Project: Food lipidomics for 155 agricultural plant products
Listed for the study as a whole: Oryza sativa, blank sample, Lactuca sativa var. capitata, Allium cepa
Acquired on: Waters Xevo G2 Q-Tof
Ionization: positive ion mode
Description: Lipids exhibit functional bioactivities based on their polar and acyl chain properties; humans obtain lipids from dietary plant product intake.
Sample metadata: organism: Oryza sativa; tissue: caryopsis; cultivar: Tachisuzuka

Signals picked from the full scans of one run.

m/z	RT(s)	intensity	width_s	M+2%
269.1423	833	7.6e2	3	-
195.1015	833	6.7e2	6	-
229.1398	833	9.6e2	2	-
391.2835	833	8.3e2	3	-
239.1620	833	6.6e2	3	-
239.1271	834	9.2e2	4	-
272.1493	834	8.2e2	2	-
155.0716	834	7.6e2	2	-
139.0413	834	7.9e2	1	-
151.0963	834	6.9e2	2	-
197.0845	834	6.2e2	2	-
244.1519	834	1.2e3	2	-
129.1026	834	7.4e2	6	-
156.1113	834	7.2e2	2	-
279.1583	834	7.0e2	2	-
113.0609	834	5.9e2	2	-
195.1360	835	1.1e3	4	-
139.0506	835	1.1e3	4	-
269.1392	835	7.2e2	2	-
318.1945	835	6.6e2	2	-
262.1684	835	6.5e2	3	-
251.1261	835	9.1e2	5	-
125.0977	835	8.0e2	2	-
171.1014	835	7.1e2	2	-
187.0986	835	6.6e2	3	-
256.1591	835	6.1e2	2	-
137.0960	835	1.1e3	4	-
257.1395	835	6.4e2	2	-
237.1514	835	8.2e2	4	-
153.0923	836	8.5e2	13	-
295.2204	836	7.1e2	2	-
141.0948	836	5.9e2	2	-
185.1172	836	9.8e2	6	-
244.1558	836	7.4e2	2	-
213.1153	836	1.5e3	4	-
318.1906	836	8.4e2	5	-
225.1156	836	8.3e2	3	-
276.1428	836	6.9e2	1	-
149.9313	836	1.9e3	4	-
201.1146	836	1.2e3	5	-
179.1065	836	8.3e2	4	-
245.1329	836	7.0e2	2	-
171.1494	837	1.4e3	11	-
279.1523	837	6.9e2	2	-
269.1347	837	9.2e2	2	-
255.1207	837	7.4e2	3	-
127.0746	837	6.9e2	3	-
195.1019	837	6.9e2	4	-
119.0878	837	6.2e2	3	-
255.1250	837	6.2e2	2	-
283.1493	838	9.3e2	2	-
134.1190	838	7.2e2	4	-
274.1670	838	9.6e2	3	-
267.1211	838	6.0e2	3	-
199.0980	838	1.4e3	2	-
276.1422	838	7.0e2	2	-
127.0786	838	6.7e2	7	-
182.1874	838	6.1e2	4	-
103.9534	839	1.1e3	2	-
237.1124	839	7.8e2	3	-
171.1047	839	9.9e2	3	-
237.1420	839	1.0e3	2	-
187.1022	839	6.2e2	3	-
229.1465	839	1.3e3	3	-
157.0876	839	1.1e3	7	-
129.1019	839	7.1e2	2	-
139.0755	839	7.1e2	10	-
245.1407	839	6.7e2	2	-
167.1073	840	1.1e3	11	-
199.1748	840	7.5e2	2	-
231.1182	840	6.0e2	2	-
272.1643	840	6.6e2	2	-
101.0615	840	6.0e2	2	-
228.1941	841	1.5e3	2	-
225.1495	841	8.1e2	10	-
197.1513	841	7.4e2	2	-
111.0838	841	7.0e2	3	-
283.1569	841	6.5e2	7	-
255.1597	841	1.2e3	16	-
223.1336	841	7.8e2	4	-
195.1389	841	8.8e2	10	-
267.1249	841	7.0e2	2	-
274.1578	841	6.8e2	1	-
251.1245	841	6.1e2	2	-
149.0244	841	6.0e2	5	-
209.1176	842	1.5e3	1	-
213.1142	842	1.2e3	3	-
149.9305	842	1.5e3	2	-
155.1076	842	1.2e3	8	-
271.1549	842	8.5e2	2	-
269.1386	842	8.2e2	5	-
169.1224	842	7.0e2	7	-
229.1438	842	1.1e3	1	-
267.1565	842	9.3e2	9	-
253.1478	842	8.4e2	3	-
139.0777	842	1.3e3	2	-
127.0758	842	6.5e2	3	-
279.1579	843	7.4e2	8	-
139.0737	843	7.3e2	2	-
209.1080	843	6.9e2	3	-
190.9586	843	1.4e3	10	-
170.1277	843	1.3e3	2	-
262.1614	843	1.0e3	4	-
185.1188	843	1.1e3	4	-
271.1935	843	6.8e2	2	-
269.1763	844	9.9e2	2	-
272.1530	844	6.1e2	3	-
246.1714	844	9.2e2	5	-
171.1033	844	8.9e2	9	-
211.0949	844	6.9e2	3	-
205.0843	844	6.0e2	2	-
239.1264	844	1.2e3	2	-
274.1612	844	1.0e3	2	-
225.1136	844	1.0e3	5	-
139.1098	844	6.6e2	2	-
179.1056	844	6.3e2	8	-
113.0579	844	8.3e2	1	-
285.1729	844	7.0e2	7	-
115.0775	845	7.5e2	4	-
251.1818	845	7.9e2	3	-
227.1991	845	7.8e2	8	-
391.2838	845	7.2e2	9	-
151.0977	845	6.0e2	3	-
119.0892	845	9.9e2	7	-
185.1188	845	8.9e2	5	-
195.1332	846	1.1e3	2	-
253.1392	846	1.0e3	4	-
199.0955	846	8.3e2	2	-
237.1508	846	6.9e2	3	-
129.1047	846	7.9e2	8	-
193.1265	846	7.4e2	5	-
243.1225	846	7.3e2	4	-
105.9487	846	6.4e2	2	-
188.9556	846	1.4e3	3	-
213.1128	846	1.2e3	6	-
255.1606	846	1.1e3	3	-
181.1233	846	7.1e2	3	-
241.1459	847	9.1e2	2	-
201.1198	847	1.1e3	2	-
195.1033	847	9.8e2	7	-
274.1663	847	9.3e2	5	-
218.1383	847	6.9e2	2	-
223.1381	847	6.5e2	4	-
153.0914	848	7.1e2	3	-
290.1595	848	6.9e2	1	-
195.1396	848	6.5e2	3	-
246.1333	848	6.2e2	1	-
123.0828	848	1.3e3	2	-
245.1369	848	9.2e2	11	-
283.1566	848	7.9e2	4	-
272.1535	848	6.2e2	2	-
244.1548	848	8.8e2	8	-
269.1749	848	6.9e2	5	-
213.1186	848	7.5e2	1	-
139.0757	849	1.3e3	3	-
201.1099	849	1.0e3	2	-
185.1142	849	1.0e3	3	-
304.1756	849	8.9e2	7	-
204.1244	849	8.9e2	1	-
246.1680	849	8.2e2	2	-
134.1173	849	7.4e2	2	-
223.0974	849	7.4e2	4	-
209.1147	849	1.0e3	2	-
211.0991	849	9.9e2	5	-
139.0474	849	8.5e2	2	-
139.0794	849	8.3e2	1	-
187.1015	849	6.9e2	1	-
181.0880	849	6.8e2	1	-
223.1348	849	6.4e2	5	-
237.1498	849	6.2e2	2	-
271.1522	849	6.0e2	3	-
139.0499	850	1.1e3	5	-
193.1477	850	7.5e2	1	-
269.1372	850	1.1e3	5	-
153.0867	850	9.3e2	3	-
241.1461	850	7.9e2	2	-
171.1483	850	1.1e3	3	-
245.1423	850	9.9e2	2	-
272.1476	850	8.4e2	3	-
267.1208	850	7.9e2	1	-
286.1984	850	6.0e2	2	-
318.1975	850	8.6e2	3	-
170.1323	850	8.6e2	2	-
185.0835	850	7.5e2	3	-
251.1291	850	6.3e2	9	-
179.1091	851	6.9e2	2	-
141.0925	851	1.0e3	9	-
123.0862	851	9.8e2	3	-
193.1246	851	7.0e2	4	-
269.1669	851	8.0e2	3	-
170.0870	851	7.7e2	1	-
185.1174	851	6.6e2	2	-
253.1489	851	9.3e2	3	-
271.1555	851	6.2e2	4	-
253.1740	852	1.1e3	1	-
163.1325	852	1.0e3	1	-
199.1286	852	6.3e2	1	-
157.0865	852	1.4e3	19	-
237.1450	852	7.0e2	3	-
119.0931	852	7.0e2	3	-
